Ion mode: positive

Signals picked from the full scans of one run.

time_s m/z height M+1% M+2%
321 191.145 1.9e1 - -
321 195.147 1.8e1 - -
321 129.953 9.1e0 - -
321 284.068 1.5e1 - -
321 140.996 1.2e1 - -
322 130.971 8.4e1 - -
322 236.924 1.1e1 - -
322 112.960 1.1e1 - -
323 102.500 3.0e0 - -
324 171.150 6.1e0 - -
324 522.224 3.0e0 - -
325 147.051 4.1e0 - -
325 155.971 6.1e0 - -
326 186.963 4.6e1 - -
326 111.985 2.4e1 - -
327 149.956 1.5e1 - -
327 114.075 5.1e0 - -
328 128.954 7.7e1 - -
329 535.120 4.1e0 - -
329 554.238 4.1e0 - -
330 186.962 4.7e1 - -
330 145.952 9.9e0 - -
331 130.969 9.1e1 - -
331 771.205 1.8e1 - -
331 745.207 8.1e1 - -
331 331.084 5.2e1 - -
332 754.250 8.2e1 - -
332 755.268 2.9e1 - -
332 671.207 1.9e1 - -
332 151.949 5.4e0 - -
332 139.988 1.7e1 - -
332 145.928 8.8e0 - -
332 114.091 6.1e0 - -
333 285.173 1.5e1 - -
334 801.223 4.1e1 - -
334 126.967 1.1e1 - -
334 236.171 7.1e0 - -
335 433.243 2.2e1 - -
336 102.086 8.1e0 - -
336 403.153 4.1e0 - -
337 100.507 1.5e1 - -
337 129.043 6.1e0 - -
338 659.200 5.9e1 - -
338 131.929 5.1e0 - -
339 494.113 9.1e0 - -
339 208.947 7.1e0 - -
339 141.962 6.6e1 - -
340 802.231 8.4e1 - -
340 186.954 3.8e1 - -
341 130.970 6.9e1 - -
342 172.985 9.1e0 - -
342 770.240 9.1e0 - -
343 115.963 2.9e1 - -
343 154.991 2.3e1 - -
343 100.512 1.3e1 - -
344 117.943 1.3e1 - -
345 128.953 6.8e1 - -
345 102.089 9.1e0 - -
345 159.965 1.6e1 - -
345 111.525 1.0e1 - -
345 131.969 6.1e0 - -
346 112.016 3.3e1 - -
346 114.073 8.1e0 - -
346 143.960 1.1e1 - -
346 847.196 5.1e0 - -
347 659.148 8.5e0 - -
348 111.984 3.0e1 - -
348 113.015 7.7e0 - -
349 100.009 8.1e0 - -
349 303.879 1.0e1 - -
350 831.181 1.5e1 - -
351 113.965 9.2e1 - -
352 112.012 4.1e1 - -
352 186.956 3.9e1 - -
354 121.030 1.6e1 - -
354 113.966 8.2e1 - -
354 139.037 3.3e1 - -
356 1281.873 1.2e1 - -
356 1476.810 2.2e1 - -
357 128.954 7.2e1 - -
358 112.014 3.8e1 - -
361 100.509 1.9e1 - -
361 114.074 7.7e0 - -
361 149.959 1.0e1 - -
362 1319.045 3.3e0 - -
362 699.185 7.4e1 - -
362 775.203 2.7e1 - -
363 241.894 1.6e1 - -
365 659.195 4.0e1 - -
366 671.178 1.6e1 - -
366 126.961 1.2e1 - -
367 112.965 2.2e1 - -
367 156.964 1.4e1 - -
367 141.962 7.9e1 - -
369 1279.180 1.2e1 - -
369 159.964 1.2e1 - -
370 114.968 1.3e1 - -
370 1136.874 7.0e0 - -
370 184.982 1.7e1 - -
370 113.012 6.1e0 - -
371 115.963 2.2e1 - -
371 112.957 1.2e1 - -
372 171.994 2.6e1 - -
373 172.002 2.0e1 - -
373 156.982 1.4e1 - -
373 558.132 1.3e1 - -
373 1122.958 6.1e0 - -
374 128.955 8.0e1 - -
374 112.018 3.3e1 - -
374 100.506 1.8e1 - -
375 158.005 7.1e0 - -
375 643.165 6.1e0 - -
375 1139.495 6.1e0 - -
375 171.147 5.1e0 - -
375 417.239 5.1e0 - -
376 141.959 6.4e1 - -
376 156.973 2.1e1 - -
376 258.887 1.6e1 - -
376 208.940 7.1e0 - -
377 313.270 1.2e1 - -
377 172.967 9.1e0 - -
378 110.018 2.7e1 - -
378 126.965 2.0e1 - -
378 112.966 1.7e1 - -
379 130.971 9.0e1 - -
379 129.948 5.1e0 - -
380 141.965 6.8e1 - -
381 171.994 2.5e1 - -
381 515.130 1.1e1 - -
381 1279.269 7.1e0 - -
381 169.982 2.3e1 - -
382 114.076 7.5e0 - -
383 255.219 2.2e1 - -
383 139.994 1.5e1 - -
384 558.162 8.7e1 - -
384 442.250 1.1e1 - -
384 112.984 8.1e0 - -
385 313.268 1.5e1 - -
385 807.227 1.0e1 - -
385 140.966 5.1e0 - -
385 142.997 6.1e0 - -
385 636.241 4.1e0 - -
386 186.961 5.6e1 - -
386 258.890 1.4e1 - -
386 185.982 8.6e0 - -
387 111.523 1.3e1 - -
388 1461.919 2.4e1 - -
388 143.962 1.3e1 - -
388 112.018 2.7e1 - -
388 169.985 2.6e1 - -
388 114.975 1.5e1 - -
388 144.989 7.1e0 - -
389 111.980 2.9e1 - -
389 140.987 5.1e0 - -
389 110.526 5.1e0 - -
390 112.014 4.9e1 - -
391 1051.356 3.0e0 - -
391 100.510 1.6e1 - -
392 114.080 5.1e0 - -
392 115.965 2.8e1 - -
392 112.960 1.4e1 - -
392 1704.648 9.1e0 - -
393 128.955 9.1e1 - -
393 258.893 1.5e1 - -
393 1469.556 6.1e0 - -
393 153.986 6.1e0 - -
395 241.882 1.8e1 - -
395 169.980 2.6e1 - -
395 1707.793 7.1e0 - -
396 187.957 6.1e0 - -
397 114.971 1.1e1 - -
397 110.021 3.2e1 - -
398 165.986 9.1e0 - -
399 112.013 5.3e1 - -
399 186.961 6.6e1 - -
399 143.962 1.4e1 - -
400 110.017 2.7e1 - -
400 140.964 5.1e0 - -
401 145.933 1.3e1 - -
401 102.092 6.1e0 - -
402 141.964 7.4e1 - -
402 115.968 2.7e1 - -
403 100.504 1.6e1 - -
403 114.970 1.5e1 - -
404 258.887 1.5e1 - -
405 113.966 8.9e1 - -
405 171.996 2.5e1 - -
405 145.940 1.9e1 - -
406 176.978 7.1e0 - -
406 128.953 7.7e1 - -
407 113.012 7.1e0 - -
409 128.955 9.3e1 - -
410 110.015 3.0e1 - -
410 199.988 7.1e0 - -
411 171.162 4.1e0 - -
412 100.509 2.0e1 - -
413 156.965 1.1e1 - -
413 169.978 2.1e1 - -
415 117.963 1.2e1 - -
416 110.018 3.8e1 - -
